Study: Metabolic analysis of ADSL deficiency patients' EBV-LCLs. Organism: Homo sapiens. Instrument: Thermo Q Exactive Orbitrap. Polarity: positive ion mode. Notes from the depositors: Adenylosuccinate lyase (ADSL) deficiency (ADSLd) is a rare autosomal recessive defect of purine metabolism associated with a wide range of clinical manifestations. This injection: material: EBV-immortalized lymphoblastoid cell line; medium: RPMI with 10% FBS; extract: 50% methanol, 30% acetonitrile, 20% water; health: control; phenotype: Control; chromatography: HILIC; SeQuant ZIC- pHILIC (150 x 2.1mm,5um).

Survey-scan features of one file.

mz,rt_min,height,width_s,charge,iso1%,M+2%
382.200,9.29,2.0e5,30,-,-,-
126.035,9.29,1.3e5,10,-,-,-
212.012,9.29,1.2e5,29,-,-,-
372.186,9.29,1.0e5,87,-,-,-
125.983,9.29,9.9e4,9,-,-,-
212.115,9.29,9.8e4,11,-,-,-
126.031,9.29,9.0e4,9,-,-,-
242.158,9.29,8.9e4,14,-,-,-
189.030,9.31,3.4e5,20,-,-,-
196.064,9.31,2.4e5,12,-,-,-
670.044,9.31,1.5e5,9,-,-,-
506.088,9.31,1.5e5,19,-,-,-
328.160,9.31,9.4e4,18,-,-,-
104.067,9.31,9.1e4,10,-,-,-
545.030,9.33,1.9e5,16,-,-,-
127.019,9.33,1.7e5,15,-,-,-
567.011,9.33,1.2e5,7,-,-,-
211.012,9.35,2.7e5,30,-,-,-
270.148,9.35,1.7e5,14,-,-,-
212.124,9.35,1.7e5,12,-,-,-
170.081,9.35,1.7e5,121,-,-,-
205.118,9.35,1.1e5,26,-,-,-
101.107,9.35,8.7e4,13,-,-,-
169.986,9.37,1.0e6,30,-,-,-
187.108,9.37,1.9e5,160,-,-,-
215.103,9.37,1.3e5,36,-,-,-
140.071,9.37,1.2e5,11,-,-,-
231.144,9.37,1.2e5,10,-,-,-
227.139,9.37,1.2e5,50,-,-,-
120.102,9.37,1.1e5,6,-,-,-
335.157,9.37,1.1e5,9,-,-,-
275.950,9.37,9.2e4,5,-,-,-
208.119,9.37,9.0e4,78,-,-,-
212.103,9.39,4.2e5,44,-,-,-
209.978,9.39,2.2e5,20,-,-,-
212.067,9.39,1.6e5,18,-,-,-
132.045,9.39,1.3e5,5,-,-,-
256.175,9.39,1.3e5,11,-,-,-
426.058,9.39,1.3e5,6,-,-,-
528.070,9.39,1.1e5,9,-,-,-
257.080,9.39,9.5e4,7,-,-,-
416.212,9.39,9.0e4,10,-,-,-
592.161,9.39,8.6e4,6,-,-,-
381.074,9.42,4.6e5,14,-,-,-
172.110,9.42,1.4e5,7,-,-,-
237.911,9.42,1.4e5,12,-,-,-
404.076,9.42,1.0e5,7,-,-,-
176.092,9.44,5.5e5,35,-,-,-
132.106,9.44,5.1e5,11,-,-,-
212.063,9.44,2.6e5,24,-,-,-
405.189,9.44,1.6e5,31,-,-,-
123.040,9.44,1.5e5,54,-,-,-
191.103,9.46,3.5e5,15,-,-,-
127.050,9.46,2.3e5,76,-,-,-
110.071,9.46,2.1e5,6,-,-,-
217.070,9.46,1.4e5,11,-,-,-
140.068,9.46,1.2e5,15,-,-,-
235.014,9.46,9.9e4,10,-,-,-
154.044,9.46,9.3e4,29,-,-,-
427.154,9.48,3.0e5,11,-,-,-
134.072,9.48,2.6e5,15,-,-,-
323.026,9.48,2.5e5,9,-,-,-
154.047,9.48,2.5e5,10,-,-,-
285.105,9.48,1.5e5,5,-,-,-
487.189,9.48,1.3e5,13,-,-,-
174.076,9.48,1.2e5,6,-,-,-
325.143,9.50,3.3e5,12,-,-,-
196.080,9.50,2.7e5,48,-,-,-
656.252,9.50,1.4e5,6,-,-,-
218.102,9.50,1.3e5,4,-,-,-
107.070,9.50,1.3e5,14,-,-,-
188.128,9.50,1.1e5,19,-,-,-
132.050,9.52,1.0e6,11,-,-,-
173.092,9.52,6.0e5,16,-,-,-
212.106,9.52,4.5e5,49,-,-,-
132.026,9.52,4.0e5,10,-,-,-
332.075,9.52,3.0e5,10,-,-,-
132.023,9.52,2.8e5,7,-,-,-
387.117,9.52,2.6e5,10,-,-,-
458.066,9.52,1.7e5,6,-,-,-
110.060,9.52,1.6e5,10,-,-,-
154.086,9.52,1.3e5,7,-,-,-
370.197,9.52,1.1e5,9,-,-,-
212.076,9.52,1.1e5,10,-,-,-
88.076,9.54,1.1e6,15,-,-,-
194.102,9.54,8.9e5,41,1,7,-
132.053,9.54,8.5e5,5,-,-,-
139.018,9.54,8.0e5,68,-,-,-
176.029,9.54,7.1e5,11,-,-,-
132.108,9.54,6.4e5,6,-,-,-
212.085,9.54,4.8e5,53,-,-,-
216.022,9.54,4.6e5,16,-,-,-
212.087,9.54,4.4e5,58,-,-,-
126.055,9.54,4.1e5,136,-,-,-
329.069,9.54,3.2e5,10,-,-,-
339.621,9.54,3.1e5,14,-,-,-
98.984,9.54,2.8e5,5,-,-,-
152.047,9.54,2.5e5,103,-,-,-
143.118,9.54,1.9e5,7,-,-,-
231.134,9.54,1.4e5,18,-,-,-
465.208,9.54,1.4e5,13,-,-,-
232.040,9.54,1.4e5,6,-,-,-
460.063,9.54,1.3e5,11,-,-,-
168.069,9.54,1.2e5,57,-,-,-
252.077,9.56,2.8e5,9,-,-,-
212.081,9.56,2.2e5,29,-,-,-
240.171,9.56,1.5e5,6,-,-,-
230.096,9.58,9.3e5,10,-,-,-
260.171,9.58,2.4e5,6,-,-,-
418.053,9.58,2.1e5,6,-,-,-
212.112,9.58,1.8e5,12,-,-,-
252.048,9.58,1.7e5,5,-,-,-
145.134,9.58,1.6e5,16,-,-,-
328.186,9.58,1.3e5,4,-,-,-
236.150,9.60,4.0e5,14,-,-,-
132.108,9.60,3.3e5,18,-,-,-
249.156,9.60,2.0e5,8,-,-,-
281.994,9.60,1.8e5,14,-,-,-
132.117,9.62,7.9e5,8,-,-,-
131.082,9.62,6.7e5,15,-,-,-
196.073,9.62,2.5e5,14,-,-,-
416.056,9.62,2.2e5,13,-,-,-
134.019,9.62,1.8e5,5,-,-,-
139.018,9.64,8.1e5,13,-,-,-
95.060,9.64,5.7e5,189,-,-,-
401.214,9.64,9.2e4,24,-,-,-
290.134,9.67,3.8e5,13,-,-,-
365.146,9.67,3.4e5,10,-,-,-
72.055,9.69,2.6e5,8,-,-,-
432.280,9.69,2.6e5,20,-,-,-
174.011,9.69,2.2e5,10,-,-,-
140.070,9.69,1.2e5,11,-,-,-
263.146,9.71,8.0e5,10,-,-,-
136.048,9.71,5.7e5,14,-,-,-
258.153,9.71,1.1e5,6,-,-,-
132.095,9.73,9.7e5,18,-,-,-
132.086,9.73,9.1e5,11,-,-,-
389.179,9.73,5.9e5,10,-,-,-
132.120,9.73,5.8e5,8,-,-,-
164.092,9.73,3.8e5,6,-,-,-
622.248,9.73,2.2e5,10,-,-,-
325.154,9.75,3.5e5,14,-,-,-
302.074,9.75,3.4e5,11,-,-,-
87.079,9.75,2.7e5,6,-,-,-
362.083,9.75,2.7e5,14,-,-,-
168.946,9.75,2.4e5,20,-,-,-
115.050,9.75,1.4e5,18,-,-,-
178.059,9.77,1.0e6,34,-,-,-
537.195,9.77,6.0e5,10,-,-,-
259.107,9.77,5.3e5,11,-,-,-
146.165,9.77,3.9e5,11,-,-,-
184.073,9.77,3.8e5,14,-,-,-
158.081,9.77,3.2e5,34,-,-,-
204.087,9.77,2.4e5,10,-,-,-
411.161,9.77,2.0e5,10,-,-,-
284.106,9.77,2.0e5,5,-,-,-
231.098,9.77,1.1e5,35,-,-,-
132.097,9.79,5.9e5,10,-,-,-
98.984,9.79,4.2e5,5,-,-,-
212.084,9.79,3.2e5,9,-,-,-
380.336,9.79,2.7e5,9,-,-,-
186.124,9.79,2.2e5,18,-,-,-
124.999,9.79,2.2e5,10,-,-,-
147.984,9.79,1.7e5,10,-,-,-
145.986,9.81,3.6e5,42,-,-,-
469.198,9.81,3.1e5,9,-,-,-
344.034,9.81,2.2e5,29,-,-,-
349.118,9.83,8.5e5,25,-,-,-
258.121,9.83,6.8e5,13,-,-,-
296.066,9.83,6.7e5,18,-,-,-
235.913,9.83,4.6e5,26,-,-,-
258.155,9.83,4.2e5,6,-,-,-
157.074,9.83,3.7e5,24,-,-,-
212.128,9.83,3.0e5,6,-,-,-
152.047,9.83,2.7e5,18,-,-,-
143.118,9.83,2.5e5,6,-,-,-
346.031,9.83,2.1e5,18,-,-,-
187.071,9.83,1.5e5,6,-,-,-
152.071,9.83,1.5e5,18,-,-,-
208.127,9.83,1.4e5,8,-,-,-
217.118,9.83,1.4e5,8,-,-,-
596.076,9.83,1.3e5,9,-,-,-
221.018,9.83,8.8e4,11,-,-,-
574.094,9.85,9.2e5,11,-,-,-
132.102,9.85,4.9e5,43,-,-,-
336.087,9.85,3.9e5,11,-,-,-
411.094,9.85,2.5e5,9,-,-,-
125.107,9.85,2.4e5,18,-,-,-
142.086,9.85,2.0e5,16,-,-,-
215.125,9.85,1.7e5,14,-,-,-
86.096,9.85,1.6e5,4,-,-,-
340.154,9.85,1.6e5,4,-,-,-
151.032,9.85,1.6e5,10,-,-,-
145.134,9.85,1.5e5,20,-,-,-
288.225,9.85,1.3e5,16,-,-,-
159.076,9.88,3.9e5,13,-,-,-
200.041,9.88,1.4e5,16,-,-,-
140.069,9.88,1.2e5,11,-,-,-
430.071,9.88,1.2e5,16,-,-,-
212.010,9.88,1.2e5,15,-,-,-
